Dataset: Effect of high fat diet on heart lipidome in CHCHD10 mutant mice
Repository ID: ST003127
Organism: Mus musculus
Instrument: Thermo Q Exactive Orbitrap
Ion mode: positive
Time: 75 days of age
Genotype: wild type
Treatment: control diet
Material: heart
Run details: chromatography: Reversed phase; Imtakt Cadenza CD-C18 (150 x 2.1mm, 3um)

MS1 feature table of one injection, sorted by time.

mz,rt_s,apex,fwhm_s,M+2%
853.6794,1211,1.5e6,8,-
819.6431,1211,1.3e6,12,-
840.5815,1211,6.8e5,9,-
716.5580,1211,6.5e5,12,-
714.6032,1211,4.9e5,9,-
909.5899,1211,3.0e5,7,-
783.6325,1212,2.0e6,7,-
799.6033,1212,1.4e6,12,-
579.4383,1212,6.0e5,8,-
1130.7531,1212,5.4e5,7,-
614.5544,1212,5.4e5,9,-
1108.7707,1212,5.3e5,11,-
824.6124,1213,5.6e6,12,-
639.4954,1213,5.2e6,8,11
655.4697,1213,2.0e6,8,15
563.4643,1213,1.6e6,9,-
700.5637,1213,1.6e6,11,16
872.7171,1213,1.6e6,9,17
558.5091,1213,1.4e6,9,-
878.6615,1213,8.5e5,16,-
888.6448,1213,7.0e5,16,-
835.6641,1213,6.4e5,7,-
878.6012,1213,3.5e5,9,-
813.6822,1214,5.6e6,12,12
805.6768,1214,5.5e6,11,14
794.6422,1214,4.3e6,12,-
756.6319,1214,3.0e6,11,12
617.5139,1214,1.9e6,9,15
523.4719,1214,1.0e6,11,-
625.5192,1214,7.9e5,9,-
738.6235,1214,7.6e5,8,-
827.6614,1214,6.0e5,9,-
361.2733,1214,5.6e5,8,-
681.4846,1216,4.1e6,12,13
750.5600,1216,1.7e6,53,-
823.6404,1216,1.5e6,9,-
605.4540,1216,1.4e6,13,-
285.2419,1216,8.7e5,9,-
689.5831,1216,6.8e5,15,-
880.6112,1216,4.6e5,9,-
536.1653,1216,2.9e5,23,-
589.4799,1217,3.9e6,12,-
643.5292,1217,3.5e6,11,13
549.4874,1217,3.1e6,12,9
853.6454,1217,9.0e5,8,-
1006.8131,1217,5.5e5,8,-
870.6234,1217,5.1e5,16,-
651.5343,1217,4.8e5,16,-
872.5674,1217,2.7e5,12,-
1189.7648,1218,5.8e6,22,25
1171.7539,1218,1.7e6,12,30
852.5866,1218,1.3e6,11,33
532.4111,1218,8.2e5,61,-
387.2890,1218,5.3e5,9,-
567.4979,1218,5.2e5,12,-
792.6472,1218,2.7e5,7,-
612.1816,1218,2.7e5,7,-
825.6859,1219,2.0e6,11,12
669.5446,1219,1.9e6,18,-
693.5318,1219,6.5e5,18,-
741.5427,1219,5.0e5,15,-
736.5872,1220,2.8e6,12,17
311.2576,1220,1.8e6,12,-
697.3648,1220,1.6e6,9,-
922.2898,1220,7.4e5,7,63
757.5933,1220,4.2e5,11,-
563.5514,1220,3.8e5,13,-
757.5178,1221,3.1e5,6,-
696.5761,1221,2.8e5,15,-
570.4571,1221,2.7e5,18,-
894.6850,1221,2.6e5,8,-
850.6670,1223,4.8e6,13,15
916.6781,1223,3.3e6,9,24
798.6368,1223,1.8e6,14,-
854.6607,1223,8.7e5,13,29
664.5738,1223,3.4e5,6,-
591.4864,1223,2.8e5,13,-
842.5440,1224,1.7e6,9,-
876.6832,1224,1.4e6,11,-
905.7099,1224,4.4e5,8,-
770.6032,1225,2.0e6,11,-
742.5746,1225,8.2e5,11,-
818.5432,1225,5.5e5,8,-
627.5336,1225,4.8e5,18,-
777.6444,1225,4.1e5,8,-
848.6137,1225,3.6e5,13,-
831.6550,1225,3.4e5,14,-
848.5535,1226,1.2e6,13,-
733.5162,1226,5.6e5,8,-
570.5279,1226,3.7e5,8,-
712.5866,1227,4.3e6,18,-
890.6627,1227,3.9e6,11,-
672.5559,1227,4.2e5,9,-
684.5781,1227,4.1e5,21,-
797.6244,1227,4.1e5,8,-
1132.0920,1227,4.0e5,5,-
814.5345,1227,3.7e5,14,-
748.5277,1227,3.6e5,20,-
806.6551,1227,3.4e5,7,-
1181.0389,1228,3.6e6,7,29
